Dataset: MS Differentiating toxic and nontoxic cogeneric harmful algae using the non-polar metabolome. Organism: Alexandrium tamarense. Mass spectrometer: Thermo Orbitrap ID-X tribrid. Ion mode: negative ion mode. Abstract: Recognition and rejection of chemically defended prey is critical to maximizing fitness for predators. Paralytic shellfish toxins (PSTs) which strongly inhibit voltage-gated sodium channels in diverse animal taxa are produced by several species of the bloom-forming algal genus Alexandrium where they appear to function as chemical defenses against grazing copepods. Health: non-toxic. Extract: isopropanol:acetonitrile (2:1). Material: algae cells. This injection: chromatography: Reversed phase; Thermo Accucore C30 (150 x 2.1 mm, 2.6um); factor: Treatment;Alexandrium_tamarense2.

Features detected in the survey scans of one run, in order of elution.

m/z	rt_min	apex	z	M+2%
735.651	3.32	2.3e5	1	-
552.509	3.32	2.1e5	-	-
789.662	3.32	1.7e5	-	-
688.461	3.32	1.6e5	-	-
637.541	3.33	1.1e6	1	-
789.483	3.33	6.8e5	1	-
663.557	3.33	5.3e5	1	-
721.599	3.33	4.8e5	1	-
753.471	3.33	4.3e5	-	-
680.591	3.33	4.0e5	-	-
692.482	3.33	3.7e5	-	-
493.463	3.33	3.3e5	1	-
496.446	3.33	3.3e5	-	-
691.552	3.33	3.2e5	-	-
694.571	3.33	3.2e5	-	-
606.554	3.33	2.8e5	-	-
678.576	3.33	2.6e5	-	-
705.604	3.33	2.6e5	1	-
705.567	3.33	2.5e5	-	-
807.672	3.33	2.4e5	-	-
809.652	3.33	2.3e5	1	-
695.619	3.33	2.2e5	-	-
719.583	3.33	2.1e5	-	-
863.698	3.33	2.0e5	1	-
819.672	3.33	1.9e5	1	-
877.678	3.33	1.7e5	-	-
621.582	3.33	1.4e5	-	-
708.623	3.33	1.4e5	-	-
724.618	3.33	1.4e5	-	-
711.505	3.33	1.4e5	-	-
789.495	3.33	1.2e6	1	14
563.504	3.33	9.4e5	1	-
689.463	3.33	5.5e5	1	-
695.583	3.33	4.5e5	-	-
735.615	3.33	4.5e5	-	-
511.438	3.33	4.4e5	-	-
737.594	3.33	4.3e5	-	-
779.487	3.33	4.3e5	-	-
853.580	3.33	4.2e5	1	-
749.630	3.33	4.0e5	1	-
751.609	3.33	3.9e5	-	-
605.515	3.33	3.8e5	-	-
633.546	3.33	3.7e5	1	-
694.437	3.33	3.7e5	-	-
733.599	3.33	3.6e5	1	-
736.618	3.33	3.4e5	-	-
663.593	3.33	3.4e5	1	-
643.479	3.33	3.3e5	1	-
719.619	3.33	3.1e5	-	-
760.558	3.33	3.1e5	-	-
692.591	3.33	3.0e5	-	-
723.484	3.33	2.8e5	-	-
675.484	3.33	2.8e5	-	-
849.683	3.33	2.7e5	1	-
777.625	3.33	2.6e5	-	-
721.422	3.33	2.5e5	-	-
621.437	3.33	2.4e5	-	-
723.419	3.33	2.2e5	-	-
355.321	3.33	2.2e5	-	-
634.505	3.33	2.0e5	-	-
677.609	3.33	2.0e5	-	-
999.534	3.33	2.0e5	1	-
748.498	3.33	2.0e5	-	-
791.677	3.33	1.9e5	-	-
822.655	3.33	1.9e5	-	-
725.594	3.33	1.8e5	-	-
648.565	3.33	1.6e5	-	-
738.634	3.33	1.6e5	-	-
778.665	3.33	1.6e5	-	-
907.725	3.33	1.5e5	-	-
792.644	3.33	1.5e5	-	-
495.479	3.33	1.4e5	-	-
622.513	3.33	1.4e5	-	-
551.506	3.34	4.9e5	-	-
639.557	3.34	4.8e5	1	-
763.610	3.34	3.5e5	1	-
708.586	3.34	3.4e5	-	-
779.641	3.34	2.9e5	-	-
835.667	3.34	2.2e5	-	-
714.472	3.34	2.2e5	-	-
775.646	3.34	2.0e5	-	-
624.565	3.34	1.6e5	-	-
729.471	3.34	1.5e5	-	-
767.495	3.35	1.3e6	1	12
646.490	3.35	1.0e6	1	-
821.553	3.35	7.2e5	1	-
653.572	3.35	5.1e5	1	-
647.562	3.35	2.2e5	-	-
861.683	3.35	1.7e5	-	-
682.526	3.35	1.6e5	-	-
833.688	3.35	1.6e5	-	-
891.693	3.35	1.5e5	-	-
355.019	3.35	1.4e5	-	-
874.605	3.36	8.8e5	1	15
815.499	3.36	6.4e5	1	-
955.564	3.36	3.8e5	1	-
890.600	3.36	2.3e5	1	-
369.337	3.36	1.4e5	-	-
819.538	3.38	2.9e5	1	-
693.494	3.38	2.8e5	1	-
763.646	3.38	2.6e5	-	-
675.593	3.38	1.8e5	-	-
755.487	3.38	1.7e5	-	-
851.698	3.38	1.6e5	-	-
651.484	3.39	5.7e5	1	33
984.839	3.39	5.1e5	1	-
589.520	3.39	3.0e5	-	-
981.580	3.39	2.2e5	1	-
538.457	3.39	1.8e5	-	-
855.488	3.39	1.7e5	-	-
159.975	3.39	1.7e5	-	-
1183.909	3.39	1.6e5	-	-
918.610	3.40	8.7e5	1	25
555.383	3.40	6.5e5	1	-
652.479	3.40	4.7e5	1	-
458.397	3.40	2.2e5	-	-
682.571	3.40	1.8e5	-	-
509.395	3.40	1.7e5	-	-
431.378	3.41	8.9e5	1	35
691.479	3.41	7.7e5	-	-
863.564	3.41	7.6e5	1	-
791.543	3.41	3.4e5	1	-
842.579	3.41	3.2e5	1	-
505.464	3.41	2.9e5	-	-
827.786	3.41	2.6e5	1	-
949.536	3.41	2.4e5	1	-
621.546	3.42	1.2e6	1	-
437.400	3.42	6.1e5	1	-
773.500	3.42	5.9e5	1	19
619.530	3.42	5.7e5	1	-
1010.854	3.42	4.7e5	1	-
689.463	3.42	4.4e5	-	-
525.454	3.42	4.0e5	1	-
577.483	3.42	3.6e5	-	-
733.635	3.42	2.7e5	1	-
553.449	3.42	2.5e5	-	-
723.614	3.42	2.4e5	-	-
833.808	3.42	2.2e5	-	-
683.419	3.42	2.2e5	-	-
567.535	3.42	2.0e5	-	-
849.803	3.42	1.5e5	-	-
761.630	3.42	1.5e5	-	-
627.484	3.42	1.5e5	-	-
861.585	3.43	1.1e6	1	17
744.482	3.43	7.3e5	1	-
509.495	3.43	4.0e5	1	-
878.600	3.43	3.8e5	1	-
508.446	3.43	3.0e5	-	-
694.607	3.43	2.9e5	-	-
725.500	3.43	2.9e5	-	-
664.515	3.43	2.8e5	-	-
533.389	3.43	2.2e5	-	-
583.413	3.43	2.0e5	-	-
780.644	3.43	1.9e5	-	-
667.588	3.43	1.9e5	-	-
1283.701	3.44	7.9e5	1	32
818.579	3.44	6.8e5	1	-
602.446	3.44	5.0e5	-	-
743.487	3.44	4.4e5	1	69
813.516	3.44	3.8e5	-	-
680.430	3.44	3.5e5	1	23
173.435	3.44	2.7e5	-	-
933.502	3.44	2.2e5	-	-
609.546	3.44	7.1e5	1	-
903.887	3.44	3.8e5	-	-
851.564	3.45	6.3e5	1	-
580.539	3.45	5.3e5	1	-
933.643	3.45	1.9e5	1	-
769.562	3.45	1.7e5	-	-
494.430	3.46	4.5e5	-	-
869.542	3.46	4.0e5	-	-
1632.006	3.46	3.4e5	1	56
697.449	3.46	2.5e5	1	-
1614.028	3.46	1.9e5	1	-
889.616	3.48	4.8e5	1	-
677.442	3.48	2.8e5	1	-
640.461	3.48	2.6e5	-	-
870.561	3.48	2.2e5	-	-
686.500	3.48	2.2e5	-	-
1015.529	3.48	1.7e5	-	-
771.546	3.48	1.7e5	-	-
759.491	3.48	1.6e5	-	-
769.484	3.49	7.7e5	1	20
649.577	3.49	4.1e5	1	-
673.468	3.49	3.5e5	1	-
1145.683	3.49	3.3e5	1	-
683.529	3.49	2.2e5	-	-
833.471	3.50	7.1e5	1	-
730.475	3.50	4.6e5	1	-
721.449	3.50	4.0e5	1	-
837.576	3.50	2.8e5	-	-
682.526	3.50	2.6e5	-	-
1602.059	3.50	2.5e5	1	46
1553.956	3.50	2.2e5	1	-
655.507	3.50	2.0e5	-	-
671.502	3.51	2.7e5	-	-
771.437	3.51	2.3e5	-	-
1565.964	3.51	1.6e5	-	-
833.554	3.52	8.6e5	1	-
794.514	3.52	7.2e5	1	-
705.471	3.52	5.7e5	1	-
225.008	3.52	1.5e5	-	-
819.527	3.53	1.3e6	1	17
1366.976	3.53	4.7e5	1	35
849.585	3.53	3.7e5	1	-
669.495	3.53	2.9e5	1	-
628.461	3.53	2.9e5	-	-
1386.981	3.53	2.2e5	1	-
809.509	3.53	1.4e5	-	-
620.489	3.54	2.0e5	-	-
197.808	3.54	1.5e5	-	-
1557.990	3.54	1.4e5	1	-
957.580	3.55	8.4e5	1	21
1625.102	3.56	2.5e5	1	66
734.483	3.56	2.1e5	-	-
1495.060	3.56	2.0e5	1	-
794.542	3.56	1.7e5	1	-
869.542	3.56	4.3e5	1	23
1982.267	3.56	1.6e5	1	-
842.561	3.57	2.2e5	-	-
973.607	3.57	1.5e5	-	-
1634.192	3.58	4.5e5	1	76
951.235	3.58	3.9e5	1	50
1504.150	3.58	2.5e5	1	-
766.524	3.58	1.4e5	-	-
743.487	3.59	1.3e6	1	11
1764.234	3.59	2.3e5	1	82
894.587	3.59	1.5e5	1	-
972.603	3.60	2.3e5	-	-
731.487	3.61	8.6e5	1	-
659.445	3.62	2.6e5	1	64
697.449	3.63	5.3e5	1	-
660.461	3.63	1.8e5	-	-
792.540	3.63	1.8e5	-	-
523.511	3.64	5.5e5	1	-
592.539	3.64	3.3e5	-	-
653.442	3.64	2.9e5	1	-
837.498	3.64	2.2e5	1	-
566.487	3.64	1.9e5	-	-
694.571	3.64	1.6e5	-	-
636.429	3.64	1.5e5	-	-
425.400	3.65	9.4e5	1	-
701.500	3.65	7.8e5	1	-
610.549	3.65	6.8e5	-	-
696.542	3.65	5.2e5	1	-
551.469	3.65	4.4e5	1	-
437.400	3.65	4.2e5	-	-
804.584	3.65	2.9e5	-	-
719.510	3.65	2.6e5	1	-
293.176	3.65	2.5e5	-	-
864.546	3.65	2.3e5	-	-
634.549	3.65	2.0e5	-	-
759.483	3.65	2.0e5	-	-
789.529	3.65	1.9e5	-	-
789.625	3.65	1.7e5	-	-
835.630	3.65	1.5e5	-	-
983.503	3.66	1.2e6	1	21
633.429	3.66	7.0e5	1	31
581.551	3.66	3.8e5	-	-
509.486	3.66	3.5e5	-	-
662.500	3.66	3.5e5	1	-
525.454	3.66	2.8e5	-	-
850.588	3.66	2.3e5	-	-
557.387	3.66	1.6e5	-	-
537.348	3.67	8.6e5	-	-
492.342	3.67	8.5e5	1	19
679.458	3.67	8.2e5	1	-
591.535	3.67	7.1e5	-	-
563.504	3.67	4.5e5	-	-
661.577	3.67	4.2e5	-	-
1017.577	3.67	4.1e5	1	-
693.567	3.67	4.1e5	-	-
495.443	3.67	4.1e5	-	-
649.541	3.67	3.6e5	1	-
535.474	3.67	3.4e5	-	-
609.510	3.67	3.4e5	-	-
619.530	3.67	3.2e5	1	96
549.490	3.67	3.0e5	-	-
383.353	3.67	3.0e5	-	-
594.518	3.67	2.8e5	-	-
919.558	3.67	2.6e5	1	-
722.602	3.67	2.3e5	-	-
621.510	3.67	2.3e5	-	-
567.462	3.67	2.2e5	-	-
722.639	3.67	2.2e5	-	-
524.478	3.67	2.2e5	-	-
553.449	3.67	1.9e5	-	-
823.667	3.67	1.8e5	-	-
582.518	3.67	1.8e5	-	-
653.500	3.67	1.6e5	-	-
905.709	3.67	1.6e5	-	-
705.371	3.67	6.0e5	1	-
722.468	3.67	5.9e5	-	-
623.562	3.67	5.3e5	-	-
695.583	3.67	4.3e5	1	-
917.546	3.67	3.6e5	1	-
635.525	3.67	3.4e5	-	-
553.483	3.67	3.0e5	-	-
623.525	3.67	3.0e5	-	-
861.546	3.67	2.9e5	1	-
712.516	3.67	2.7e5	1	-
595.494	3.67	2.7e5	-	-
869.558	3.67	2.3e5	-	-
605.515	3.67	2.0e5	-	-
781.620	3.67	2.0e5	-	-
849.683	3.67	1.9e5	-	-
835.704	3.67	1.9e5	-	-
786.529	3.67	1.8e5	-	-
633.582	3.67	1.7e5	-	-
738.634	3.67	1.7e5	-	-
733.487	3.67	1.7e5	-	-
1259.702	3.67	1.6e5	-	-
667.552	3.67	1.6e5	-	-
531.383	3.67	1.5e5	-	-
806.660	3.67	1.4e5	-	-
607.530	3.68	8.0e5	-	-
733.635	3.68	3.6e5	-	-
821.651	3.68	2.6e5	-	-
835.667	3.68	2.0e5	1	-
837.683	3.68	1.9e5	-	-
879.693	3.68	1.9e5	1	-
819.672	3.68	1.9e5	-	-
625.468	3.68	1.4e5	-	-
865.714	3.68	1.4e5	-	-
867.530	3.69	6.9e5	1	-
931.523	3.69	6.6e5	1	-
647.453	3.69	6.4e5	1	-
749.630	3.69	5.2e5	-	-
693.429	3.69	5.2e5	1	34
735.651	3.69	3.5e5	-	-
849.585	3.69	3.5e5	-	-
751.609	3.69	3.5e5	-	-
591.499	3.69	2.8e5	-	-
678.612	3.69	2.6e5	-	-
749.594	3.69	2.5e5	-	-
747.614	3.69	2.5e5	1	-
581.478	3.69	2.4e5	-	-
984.679	3.69	2.4e5	1	-
794.660	3.69	2.4e5	-	-
675.593	3.69	2.3e5	1	-
643.494	3.69	2.3e5	-	-
665.536	3.69	2.2e5	-	-
719.583	3.69	2.2e5	-	-
650.617	3.69	2.1e5	-	-
607.494	3.69	2.0e5	-	-
1365.976	3.69	1.9e5	-	-
809.651	3.69	1.9e5	-	-
691.552	3.69	1.9e5	-	-
466.435	3.69	1.8e5	-	-
747.651	3.69	1.8e5	-	-
764.649	3.69	1.7e5	-	-
455.422	3.69	1.7e5	-	-
945.539	3.69	1.7e5	-	-
837.646	3.69	1.7e5	-	-
763.682	3.69	1.6e5	-	-
593.478	3.69	1.6e5	-	-
549.454	3.69	1.6e5	-	-
557.470	3.69	1.4e5	-	-
770.498	3.70	1.1e6	1	-
679.588	3.70	7.7e5	1	-
983.595	3.70	7.0e5	1	24
845.542	3.70	5.5e5	1	-
663.593	3.70	4.8e5	-	-
707.583	3.70	4.7e5	1	-
719.619	3.70	4.6e5	1	-
765.625	3.70	4.4e5	1	-
647.598	3.70	4.0e5	1	-
879.595	3.70	3.1e5	1	-
1093.302	3.70	3.1e5	1	-
679.552	3.70	2.6e5	1	-
666.576	3.70	2.4e5	-	-
761.667	3.70	2.4e5	-	-
1361.918	3.70	2.3e5	1	-
705.640	3.70	2.2e5	-	-
577.483	3.70	2.1e5	-	-
737.594	3.70	2.1e5	1	-
847.569	3.70	2.1e5	-	-
752.649	3.70	2.0e5	-	-
817.514	3.70	1.8e5	-	-
582.554	3.70	1.8e5	-	-
851.698	3.70	1.8e5	-	-
662.581	3.70	1.8e5	-	-
651.520	3.70	1.7e5	-	-
709.562	3.70	1.6e5	-	-
778.629	3.70	1.6e5	-	-
805.620	3.70	1.6e5	-	-
717.604	3.70	1.5e5	-	-
158.975	3.71	1.2e6	-	-
693.604	3.71	9.7e5	1	-
579.499	3.71	8.0e5	1	-
758.498	3.71	7.8e5	1	-
651.557	3.71	7.0e5	1	-
958.611	3.71	6.6e5	1	19
593.515	3.71	5.7e5	-	-
727.515	3.71	5.7e5	1	-
677.572	3.71	5.3e5	1	-
686.476	3.71	5.2e5	1	-
691.588	3.71	5.0e5	1	-
746.469	3.71	4.9e5	-	-
605.551	3.71	4.9e5	1	-
